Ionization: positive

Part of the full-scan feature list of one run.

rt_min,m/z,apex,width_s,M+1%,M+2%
17.13,633.608,3.4e1,4,-,-
17.13,653.656,3.0e1,11,-,-
17.13,625.628,3.0e1,5,-,-
17.13,575.412,2.4e1,4,-,-
17.13,103.956,2.3e1,8,-,-
17.13,112.086,2.3e1,3,-,-
17.13,657.611,2.1e1,6,-,-
17.13,480.431,1.8e1,5,-,-
17.13,366.311,1.5e1,5,-,-
17.14,562.532,4.7e1,4,-,-
17.14,603.553,4.3e1,20,-,-
17.14,609.597,4.3e1,3,-,-
17.14,700.654,4.2e1,4,-,-
17.14,708.505,3.0e1,6,-,-
17.14,545.469,2.8e1,9,-,-
17.14,763.521,2.2e1,6,-,-
17.14,557.467,2.2e1,4,-,-
17.14,715.652,1.6e1,5,-,-
17.15,651.656,3.4e1,3,-,-
17.15,680.704,3.1e1,6,-,-
17.15,579.431,1.5e1,3,-,-
17.15,713.664,1.3e1,6,-,-
17.16,429.311,4.2e1,9,-,-
17.16,621.594,4.2e1,4,-,-
17.16,512.505,3.0e1,4,-,-
17.16,514.529,2.1e1,5,-,-
17.16,528.540,1.9e1,5,-,-
17.16,149.932,1.4e1,3,-,-
17.17,658.615,4.7e1,14,-,-
17.17,586.525,3.9e1,11,-,-
17.17,534.494,3.8e1,8,-,-
17.17,560.514,3.4e1,6,-,-
17.17,679.694,2.0e1,5,-,-
17.17,440.361,1.9e1,6,-,-
17.17,527.520,1.6e1,4,-,-
17.17,628.575,3.7e1,5,-,-
17.17,391.283,3.7e1,15,-,-
17.17,217.108,3.5e1,17,-,-
17.17,718.696,3.0e1,5,-,-
17.17,679.674,2.6e1,5,-,-
17.17,707.480,2.3e1,4,-,-
17.17,527.422,1.9e1,9,-,-
17.17,421.337,1.8e1,5,-,-
17.17,746.577,1.6e1,3,-,-
17.18,341.266,3.6e1,6,-,-
17.18,445.320,3.4e1,6,-,-
17.18,559.491,3.3e1,3,-,-
17.18,570.450,3.2e1,5,-,-
17.18,393.302,2.7e1,5,-,-
17.18,526.422,2.7e1,6,-,-
17.18,371.271,2.6e1,7,-,-
17.18,129.986,2.3e1,2,-,-
17.18,484.371,1.9e1,9,-,-
17.18,504.434,1.5e1,6,-,-
17.18,304.969,1.3e1,3,-,-
17.19,593.573,4.7e1,15,-,-
17.19,441.300,4.3e1,6,-,-
17.19,575.516,4.0e1,3,-,-
17.19,695.503,2.2e1,4,-,-
17.19,544.484,1.5e1,5,-,-
17.20,601.532,3.9e1,6,-,-
17.20,540.542,3.9e1,4,-,-
17.20,102.087,2.2e1,9,-,-
17.20,758.740,1.2e1,6,-,-
17.21,562.522,4.7e1,14,-,-
17.21,534.488,3.9e1,10,-,-
17.21,672.634,3.8e1,5,-,-
17.21,508.483,2.8e1,10,-,-
17.21,368.389,2.6e1,4,-,-
17.21,569.578,2.6e1,5,-,-
17.21,751.513,2.5e1,8,-,-
17.21,485.370,2.1e1,4,-,-
17.21,170.094,8.1e0,3,-,-
17.22,619.593,3.6e1,5,-,-
17.22,714.673,2.7e1,4,-,-
17.22,570.604,2.4e1,6,-,-
17.22,625.633,2.3e1,4,-,-
17.22,415.293,2.2e1,4,-,-
17.22,408.373,2.0e1,6,-,-
17.22,421.328,2.5e1,12,-,-
17.22,541.550,1.7e1,6,-,-
17.22,675.490,1.2e1,6,-,-
17.23,406.326,3.5e1,8,-,-
17.23,498.490,2.2e1,4,-,-
17.23,136.022,1.3e1,5,-,-
17.24,524.510,4.5e1,11,-,-
17.24,399.313,4.4e1,8,-,-
17.24,522.490,3.8e1,6,-,-
17.24,313.236,3.4e1,7,-,-
17.24,619.438,2.9e1,4,-,-
17.24,366.319,1.7e1,4,-,-
17.25,649.638,4.5e1,8,-,-
17.25,600.526,4.4e1,6,-,-
17.25,633.594,4.3e1,2,-,-
17.25,656.608,3.8e1,9,-,-
17.25,615.553,3.7e1,5,-,-
17.25,605.564,3.6e1,5,-,-
17.25,611.628,3.1e1,17,-,-
17.25,523.496,2.9e1,5,-,-
17.25,691.671,2.7e1,5,-,-
17.25,429.320,2.6e1,6,-,-
17.25,556.445,2.0e1,5,-,-
17.25,528.422,1.9e1,6,-,-
17.26,443.340,4.7e1,4,-,-
17.26,441.303,4.5e1,5,-,-
17.26,577.534,4.4e1,10,-,-
17.26,629.571,3.1e1,5,-,-
17.26,586.518,2.8e1,4,-,-
17.26,637.644,2.6e1,5,-,-
17.26,103.957,2.1e1,14,-,-
17.26,105.954,1.1e1,8,-,-
17.27,747.534,4.7e1,5,-,-
17.27,534.500,3.7e1,9,-,-
17.27,531.391,3.0e1,5,-,-
17.28,546.492,3.8e1,6,-,-
17.28,535.490,3.2e1,7,-,-
17.28,670.606,3.1e1,7,-,-
17.28,599.514,2.7e1,3,-,-
17.28,527.414,1.6e1,4,-,-
17.28,419.315,4.2e1,14,-,-
17.28,549.515,3.7e1,3,-,-
17.28,649.649,3.4e1,7,-,-
17.28,556.559,2.7e1,5,-,-
17.28,625.524,2.3e1,4,-,-
17.28,112.086,2.2e1,11,-,-
17.29,700.659,3.8e1,4,-,-
17.29,560.516,3.4e1,3,-,-
17.29,677.669,2.4e1,5,-,-
17.30,844.638,3.9e1,8,-,-
17.30,680.685,2.7e1,3,-,-
17.31,129.987,2.2e1,6,-,-
17.31,623.516,2.1e1,8,-,-
17.31,720.720,2.0e1,6,-,-
17.32,615.527,3.2e1,4,-,-
17.32,617.580,3.1e1,5,-,-
17.32,408.365,2.4e1,3,-,-
17.32,688.459,2.4e1,5,-,-
17.32,1349.893,2.2e1,3,-,-
17.32,731.495,1.9e1,4,-,-
17.32,555.567,1.6e1,4,-,-
17.32,805.574,1.5e1,5,-,-
17.33,1347.870,3.8e1,5,-,-
17.33,129.990,2.1e1,8,-,-
17.33,1356.946,2.0e1,4,-,-
17.33,484.386,2.0e1,6,-,-
17.33,484.496,1.2e1,4,-,-
17.34,265.957,2.2e1,2,-,-
17.34,597.475,1.2e1,4,-,-
17.35,600.537,3.6e1,5,-,-
17.35,522.492,3.3e1,5,-,-
17.35,429.308,3.3e1,3,-,-
17.35,510.507,2.8e1,3,-,-
17.35,575.407,2.4e1,5,-,-
17.35,696.634,2.4e1,4,-,-
17.35,647.465,1.6e1,4,-,-
17.36,487.356,4.4e1,7,-,-
17.36,589.541,4.3e1,20,-,-
17.36,647.609,3.2e1,4,-,-
17.36,545.473,2.3e1,3,-,-
17.36,459.332,1.9e1,5,-,-
17.37,401.290,4.7e1,20,-,-
17.37,563.531,4.5e1,7,-,-
17.37,524.512,4.2e1,3,-,-
17.37,341.263,2.5e1,7,-,-
17.37,703.673,1.9e1,5,-,-
17.38,565.540,4.6e1,17,-,-
17.38,674.658,4.4e1,5,-,-
17.38,551.526,4.2e1,6,-,-
17.38,581.575,4.0e1,12,-,-
17.38,623.622,3.4e1,8,-,-
17.38,656.586,3.4e1,2,-,-
17.38,663.642,3.1e1,5,-,-
17.38,366.317,1.7e1,3,-,-
17.38,424.356,1.4e1,6,-,-
17.39,547.491,3.4e1,10,-,-
17.39,520.469,2.9e1,3,-,-
17.39,406.337,2.6e1,4,-,-
17.39,558.500,2.4e1,10,-,-
17.39,567.554,4.6e1,7,-,-
17.39,105.953,1.3e1,8,-,-
17.40,621.605,4.2e1,3,-,-
17.40,574.522,4.1e1,8,-,-
17.40,659.619,2.6e1,6,-,-
17.40,670.627,2.5e1,5,-,-
17.40,421.337,2.0e1,4,-,-
17.40,446.326,1.4e1,5,-,-
17.41,663.657,3.0e1,8,-,-
17.41,525.498,2.7e1,5,-,-
17.41,124.089,1.4e1,11,-,-
17.41,402.281,1.3e1,4,-,-
17.42,407.326,1.5e1,3,-,-
17.43,577.546,4.2e1,8,-,-
17.43,401.285,3.8e1,13,-,-
17.43,429.315,3.2e1,7,-,-
17.43,535.490,2.7e1,7,-,-
17.43,721.529,2.5e1,5,-,-
17.43,487.377,2.3e1,4,-,-
17.44,642.587,4.2e1,8,-,-
17.44,413.267,3.4e1,5,-,-
17.44,639.544,1.5e1,3,-,-
17.44,587.521,3.2e1,8,-,-
17.44,410.349,1.9e1,8,-,-
17.44,628.493,1.2e1,5,-,-
17.45,630.581,4.5e1,5,-,-
17.45,649.636,3.3e1,9,-,-
17.45,733.753,8.1e0,5,-,-
17.46,678.668,3.6e1,4,-,-
17.46,313.232,3.3e1,9,-,-
17.46,273.165,2.7e1,3,-,-
17.46,569.583,2.5e1,3,-,-
17.46,542.560,2.4e1,4,-,-
17.46,506.456,1.8e1,4,-,-
17.46,625.512,1.6e1,4,-,-
17.47,684.198,3.6e1,9,-,-
17.47,371.272,2.5e1,5,-,-
17.47,720.718,2.3e1,6,-,-
17.47,484.481,1.9e1,4,-,-
17.48,595.593,4.3e1,8,-,-
17.48,733.538,3.3e1,7,-,-
17.48,522.501,3.2e1,5,-,-
17.48,533.476,2.5e1,7,-,-
17.48,653.669,2.1e1,6,-,-
17.48,700.214,1.6e1,9,-,-
17.48,479.434,1.5e1,9,-,-
17.48,394.348,1.5e1,7,-,-
17.48,147.932,1.3e1,4,-,-
17.49,635.617,4.2e1,25,-,-
17.49,577.537,4.2e1,8,-,-
17.49,704.686,3.0e1,6,-,-
17.49,509.486,2.1e1,3,-,-
17.49,493.441,1.5e1,5,-,-
17.49,577.403,1.4e1,5,-,-
17.50,820.589,4.6e1,2,-,-
17.50,536.516,4.5e1,7,-,-
17.50,904.515,3.8e1,3,-,-
17.50,603.547,3.2e1,3,-,-
17.50,546.484,3.1e1,5,-,-
17.50,520.467,2.8e1,4,-,-
17.50,543.451,1.8e1,10,-,-
17.50,501.395,1.6e1,8,-,-
17.50,863.576,1.3e1,5,-,-
17.50,524.508,4.5e1,19,-,-
17.50,560.508,3.9e1,7,-,-
17.50,549.523,3.4e1,5,-,-
17.50,679.681,1.7e1,4,-,-
17.50,860.603,1.1e1,5,-,-
17.51,631.585,3.1e1,8,-,-
17.51,687.635,2.7e1,5,-,-
17.51,473.349,1.8e1,3,-,-
17.52,609.605,4.7e1,7,-,-
17.52,357.258,4.7e1,13,-,-
17.52,595.581,4.0e1,4,-,-
17.52,619.585,3.2e1,4,-,-
17.52,507.453,2.8e1,4,-,-
17.52,521.470,2.7e1,3,-,-
17.52,654.559,2.4e1,6,-,-
17.52,719.534,2.1e1,5,-,-
17.53,512.504,3.8e1,4,-,-
17.53,698.210,3.1e1,4,-,-
17.53,570.465,3.0e1,4,-,-
17.54,663.451,4.4e1,10,-,-
17.54,520.481,2.8e1,6,-,-
17.54,633.595,2.8e1,4,-,-
17.54,703.697,1.8e1,5,-,-
17.55,663.662,3.5e1,5,-,-
17.55,413.271,3.2e1,6,-,-
17.55,577.546,3.2e1,6,-,-
17.55,313.238,3.0e1,5,-,-
17.55,532.475,2.9e1,5,-,-
17.55,556.565,2.1e1,5,-,-
17.55,327.248,2.0e1,3,-,-
17.55,497.457,1.2e1,8,-,-
17.55,574.530,4.0e1,4,-,-
17.55,563.524,3.8e1,5,-,-
17.55,522.489,3.4e1,5,-,-
17.55,655.580,1.7e1,5,-,-
17.56,526.526,3.4e1,6,-,-
17.56,546.495,2.5e1,6,-,-
17.56,703.532,2.5e1,5,-,-
17.56,671.597,2.2e1,4,-,-
17.56,717.706,2.0e1,3,-,-
17.56,528.414,1.8e1,5,-,-
17.57,588.536,4.4e1,4,-,-
17.57,665.658,3.1e1,9,-,-
17.57,710.496,9.1e0,4,-,-
17.58,443.323,4.4e1,8,-,-
17.58,102.128,3.7e1,29,-,-
17.58,112.092,3.2e1,3,-,-
17.58,124.083,1.2e1,5,-,-
17.59,445.318,3.9e1,6,-,-
17.59,273.168,3.3e1,9,-,-
17.60,557.456,3.1e1,9,-,-
17.60,429.319,2.9e1,6,-,-
17.60,707.494,2.1e1,5,-,-
17.60,687.643,2.0e1,2,-,-
17.60,341.270,1.6e1,6,-,-
17.61,603.556,4.0e1,7,-,-
17.61,145.989,3.6e1,7,-,-
17.61,562.527,4.5e1,12,-,-
17.61,542.557,2.3e1,3,-,-
17.61,391.276,1.5e1,4,-,-
17.62,524.517,3.7e1,5,-,-
17.62,129.989,3.5e1,16,-,-
17.62,587.519,3.2e1,10,-,-
17.62,385.295,2.8e1,4,-,-
17.62,673.626,2.4e1,5,-,-
17.62,694.706,2.3e1,6,-,-
17.62,304.983,1.7e1,6,-,-
17.63,568.571,4.5e1,3,-,-
17.63,534.493,4.1e1,7,-,-
17.63,380.342,1.9e1,4,-,-
17.63,665.469,1.4e1,3,-,-
17.63,498.391,1.4e1,4,-,-
17.64,609.606,3.8e1,7,-,-
17.64,430.919,2.9e1,4,-,-
17.64,326.876,1.5e1,7,-,-
17.64,124.088,1.2e1,4,-,-
17.65,685.442,4.0e1,3,-,-
17.65,510.487,3.3e1,4,-,-
17.65,362.934,2.7e1,5,-,-
17.65,525.508,2.7e1,6,-,-
17.65,712.664,2.1e1,10,-,-
17.65,511.491,1.9e1,2,-,-
17.65,555.576,1.8e1,4,-,-
17.65,744.710,1.6e1,5,-,-
17.66,158.967,4.6e1,8,-,-
17.66,619.586,4.0e1,3,-,-
17.66,549.495,3.9e1,6,-,-
17.66,628.564,3.2e1,4,-,-
17.66,631.581,3.1e1,5,-,-
17.66,385.286,2.9e1,4,-,-
17.66,543.458,1.7e1,4,-,-
17.66,684.623,2.9e1,8,-,-
17.66,546.494,2.8e1,2,-,-
17.66,512.501,2.4e1,4,-,-
17.67,704.687,3.6e1,5,-,-
17.67,615.548,3.4e1,6,-,-
17.67,584.600,2.6e1,9,-,-
17.67,570.590,2.0e1,3,-,-
17.67,408.356,1.1e1,6,-,-
17.68,633.594,4.1e1,5,-,-
17.68,690.672,4.1e1,7,-,-
17.68,694.484,3.7e1,6,-,-
17.68,534.501,3.6e1,5,-,-
17.68,663.653,3.3e1,9,-,-
17.68,611.631,2.9e1,5,-,-
17.68,537.519,2.8e1,8,-,-
17.69,624.637,4.7e1,6,-,-
17.69,630.590,4.5e1,8,-,-
17.69,561.505,3.8e1,13,-,-
17.69,586.527,3.6e1,6,-,-
17.69,649.636,3.3e1,4,-,-
17.69,665.684,2.3e1,5,-,-
17.69,726.668,1.8e1,7,-,-
17.69,533.352,1.6e1,5,-,-
17.69,705.703,1.5e1,5,-,-
17.70,588.545,4.6e1,20,-,-
17.70,567.563,3.7e1,5,-,-
17.70,572.499,3.4e1,3,-,-
17.70,690.697,3.4e1,4,-,-
17.70,537.502,3.3e1,4,-,-
17.70,539.526,3.2e1,20,-,-
17.70,547.472,2.8e1,4,-,-
17.70,399.305,2.1e1,4,-,-
17.70,495.468,1.4e1,5,-,-
17.71,605.573,4.2e1,10,-,-
17.71,522.499,3.8e1,6,-,-
17.71,621.612,3.5e1,5,-,-
17.71,313.234,3.2e1,5,-,-
17.71,494.467,2.1e1,6,-,-
17.71,689.526,1.8e1,10,-,-
17.71,516.447,1.3e1,4,-,-
17.72,593.579,4.7e1,7,-,-
17.72,688.652,4.3e1,7,-,-
17.72,647.621,3.6e1,6,-,-
17.72,615.540,3.2e1,4,-,-
17.72,573.498,3.0e1,6,-,-
17.72,703.688,2.3e1,6,-,-
17.72,492.442,2.2e1,7,-,-
17.72,107.968,1.0e1,5,-,-
17.72,676.665,4.7e1,7,-,-
17.72,600.546,3.7e1,5,-,-
17.72,551.521,3.6e1,7,-,-
17.73,745.585,2.1e1,4,-,-
17.73,443.335,1.9e1,5,-,-
17.73,541.555,1.9e1,6,-,-
17.73,336.308,1.4e1,6,-,-
17.74,553.539,4.2e1,10,-,-
17.74,575.516,3.7e1,4,-,-
17.74,617.577,3.6e1,6,-,-
17.74,585.500,3.5e1,4,-,-
17.74,708.496,2.5e1,4,-,-
17.74,583.596,2.5e1,7,-,-
17.74,720.545,2.1e1,5,-,-
17.74,479.432,1.7e1,3,-,-
17.74,490.427,1.4e1,5,-,-
17.74,197.978,8.1e0,3,-,-
17.75,656.604,4.1e1,10,-,-
17.75,560.499,3.8e1,11,-,-
17.75,549.509,3.6e1,4,-,-
